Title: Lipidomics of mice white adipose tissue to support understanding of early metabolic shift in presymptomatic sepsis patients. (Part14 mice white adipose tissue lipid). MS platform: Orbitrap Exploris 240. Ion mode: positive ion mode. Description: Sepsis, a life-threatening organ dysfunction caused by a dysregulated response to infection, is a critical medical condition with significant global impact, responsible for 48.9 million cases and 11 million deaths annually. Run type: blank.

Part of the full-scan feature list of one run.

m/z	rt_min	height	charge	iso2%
1034.823	20.74	4.9e4	-	-
955.707	20.75	9.8e4	-	-
832.607	20.75	8.5e4	-	-
799.588	20.75	6.8e4	-	-
760.549	20.75	6.2e4	-	-
820.603	20.75	6.1e4	-	-
595.372	20.75	5.0e4	-	-
601.472	20.75	4.9e4	-	-
585.477	20.75	4.7e4	-	-
535.335	20.76	6.9e4	-	-
380.337	20.76	5.8e4	-	-
229.180	20.76	5.2e4	-	-
301.141	20.77	9.4e4	-	-
557.348	20.77	7.8e4	-	-
779.577	20.77	7.2e4	-	-
745.879	20.77	5.8e4	-	-
725.528	20.77	5.2e4	-	-
817.277	20.78	7.2e4	-	-
787.077	20.78	6.9e4	-	-
895.334	20.78	6.6e4	-	-
437.875	20.78	5.9e4	-	-
542.390	20.78	5.5e4	-	-
1072.794	20.78	5.0e4	-	-
598.453	20.80	1.0e5	-	-
836.623	20.80	7.3e4	-	-
1100.813	20.80	6.8e4	-	-
760.057	20.80	6.6e4	-	-
875.987	20.80	6.5e4	-	-
769.561	20.80	6.3e4	-	-
972.389	20.80	6.3e4	-	-
821.603	20.80	6.2e4	-	-
848.627	20.80	5.6e4	-	-
735.873	20.80	5.5e4	-	-
727.534	20.80	5.3e4	-	-
294.939	20.81	1.5e5	-	-
775.564	20.81	7.7e4	-	-
991.735	20.81	7.6e4	-	-
789.078	20.81	7.5e4	-	-
796.582	20.81	7.1e4	-	-
770.565	20.81	6.9e4	-	-
710.519	20.81	6.8e4	-	-
847.619	20.81	6.3e4	-	-
1014.753	20.81	6.1e4	-	-
549.918	20.81	6.1e4	-	-
607.959	20.81	6.0e4	-	-
738.044	20.81	5.5e4	-	-
584.358	20.81	5.3e4	-	-
387.214	20.81	5.2e4	-	-
1072.294	20.82	8.4e4	-	-
801.586	20.82	7.7e4	-	-
623.804	20.82	7.1e4	-	-
1043.774	20.82	5.9e4	-	-
410.856	20.82	5.6e4	-	-
1063.785	20.82	5.4e4	-	-
251.185	20.82	5.2e4	-	-
243.942	20.83	2.1e5	-	-
933.694	20.83	7.6e4	3	-
920.558	20.83	6.1e4	-	-
447.346	20.83	6.1e4	-	-
818.593	20.84	7.4e4	-	-
756.559	20.84	6.6e4	-	-
894.662	20.85	7.9e4	-	-
956.710	20.85	6.4e4	-	-
695.523	20.85	6.3e4	-	-
701.409	20.85	6.0e4	-	-
800.716	20.85	4.8e4	-	-
753.556	20.86	9.7e4	-	-
743.544	20.86	8.2e4	-	-
537.535	20.86	7.8e4	-	-
425.364	20.86	6.9e4	-	-
1101.816	20.86	6.9e4	-	-
789.246	20.86	5.3e4	-	-
820.603	20.86	4.8e4	-	-
818.276	20.87	8.1e4	-	-
835.618	20.87	7.8e4	-	-
636.980	20.87	6.8e4	-	-
557.348	20.87	5.9e4	-	-
333.300	20.87	5.5e4	-	-
529.414	20.87	4.7e4	-	-
825.602	20.88	8.7e4	-	-
232.897	20.88	7.8e4	-	-
731.035	20.88	7.2e4	-	-
830.609	20.88	6.3e4	-	-
477.301	20.88	6.0e4	-	-
997.608	20.88	5.7e4	-	-
285.928	20.88	5.2e4	-	-
815.597	20.89	8.9e4	-	-
732.446	20.89	6.1e4	-	-
673.415	20.89	6.1e4	-	-
578.437	20.89	5.9e4	-	-
631.393	20.89	5.9e4	-	-
277.910	20.91	1.2e5	-	-
806.591	20.91	7.0e4	-	-
513.322	20.91	6.6e4	-	-
380.337	20.91	6.2e4	-	-
1188.379	20.91	5.5e4	-	-
821.503	20.92	5.8e4	-	-
661.495	20.92	5.4e4	-	-
568.348	20.92	5.3e4	-	-
609.381	20.93	8.3e4	2	-
717.441	20.93	8.0e4	-	-
757.648	20.93	5.5e4	-	-
920.557	20.93	5.4e4	-	-
703.507	20.93	4.8e4	-	-
406.389	20.93	4.7e4	-	-
345.898	20.94	1.2e5	-	-
631.895	20.94	6.3e4	-	-
653.409	20.94	6.2e4	-	-
573.359	20.94	6.2e4	-	-
559.425	20.94	6.1e4	-	-
402.358	20.94	5.9e4	-	-
914.679	20.94	5.6e4	-	-
413.885	20.94	5.2e4	-	-
792.569	20.94	5.1e4	-	-
833.509	20.94	5.1e4	-	-
527.403	20.94	4.9e4	-	-
485.388	20.94	4.8e4	-	-
936.569	20.95	1.3e5	-	-
869.648	20.95	8.0e4	-	-
672.527	20.95	7.4e4	-	-
220.003	20.95	7.1e4	-	-
571.430	20.95	6.4e4	-	-
521.829	20.95	6.4e4	-	-
601.375	20.95	5.9e4	-	-
1068.647	20.95	5.1e4	-	-
477.803	20.95	4.9e4	-	-
553.408	20.95	4.7e4	-	-
659.482	20.96	7.4e4	-	-
615.454	20.96	7.3e4	-	-
543.842	20.96	5.7e4	-	-
410.856	20.96	5.3e4	-	-
749.549	20.97	6.2e4	-	-
981.597	20.97	6.0e4	-	-
365.105	20.97	5.5e4	-	-
789.483	20.97	5.5e4	-	-
721.507	20.97	5.0e4	-	-
367.991	20.97	4.7e4	-	-
893.545	20.98	1.1e5	-	-
369.429	20.98	9.2e4	-	-
604.456	20.98	6.8e4	-	-
583.879	20.98	6.4e4	-	-
653.908	20.98	6.0e4	-	-
445.289	20.98	5.7e4	-	-
701.409	20.98	5.6e4	-	-
275.147	20.98	5.2e4	-	-
286.310	20.98	5.1e4	-	-
405.246	20.98	4.7e4	-	-
332.331	20.99	1.7e5	-	-
420.885	20.99	1.6e5	-	-
261.131	20.99	1.5e5	-	-
488.873	20.99	1.4e5	-	-
284.331	20.99	1.4e5	-	-
312.362	20.99	1.3e5	-	-
352.898	20.99	1.1e5	-	-
447.904	20.99	9.6e4	-	-
556.860	20.99	9.3e4	-	-
624.848	20.99	8.8e4	-	-
876.532	20.99	8.7e4	-	-
256.300	20.99	8.4e4	-	-
262.915	20.99	8.0e4	-	-
745.456	20.99	6.5e4	-	-
760.822	20.99	6.5e4	-	-
422.882	20.99	6.0e4	-	-
579.362	20.99	5.9e4	-	-
228.269	20.99	5.8e4	-	-
515.892	20.99	5.7e4	-	-
340.394	20.99	5.5e4	-	-
398.890	20.99	5.1e4	-	-
433.284	20.99	5.0e4	-	-
490.870	20.99	4.7e4	-	-
310.009	21.00	1.9e5	-	-
346.009	21.00	1.5e5	-	-
431.932	21.00	1.1e5	-	-
692.835	21.00	8.0e4	-	-
305.157	21.00	7.6e4	-	-
404.389	21.00	6.0e4	-	-
602.853	21.00	6.0e4	-	-
417.879	21.00	5.9e4	-	-
445.984	21.00	5.4e4	-	-
466.878	21.00	4.9e4	-	-
467.301	21.00	4.9e4	-	-
476.907	21.01	1.7e5	-	-
544.894	21.01	1.6e5	1	-
281.904	21.01	1.3e5	-	-
273.167	21.01	1.2e5	-	-
621.842	21.01	1.2e5	-	-
553.854	21.01	1.2e5	-	-
220.039	21.01	1.2e5	-	-
680.869	21.01	1.1e5	-	-
689.829	21.01	8.3e4	-	-
718.837	21.01	7.9e4	-	-
363.944	21.01	7.6e4	-	-
816.845	21.01	6.8e4	-	-
549.860	21.01	6.0e4	-	-
893.791	21.01	5.5e4	-	-
331.209	21.01	5.3e4	-	-
389.974	21.01	5.1e4	-	-
279.179	21.03	2.3e5	-	-
242.925	21.03	2.3e5	-	-
634.877	21.03	2.2e5	-	-
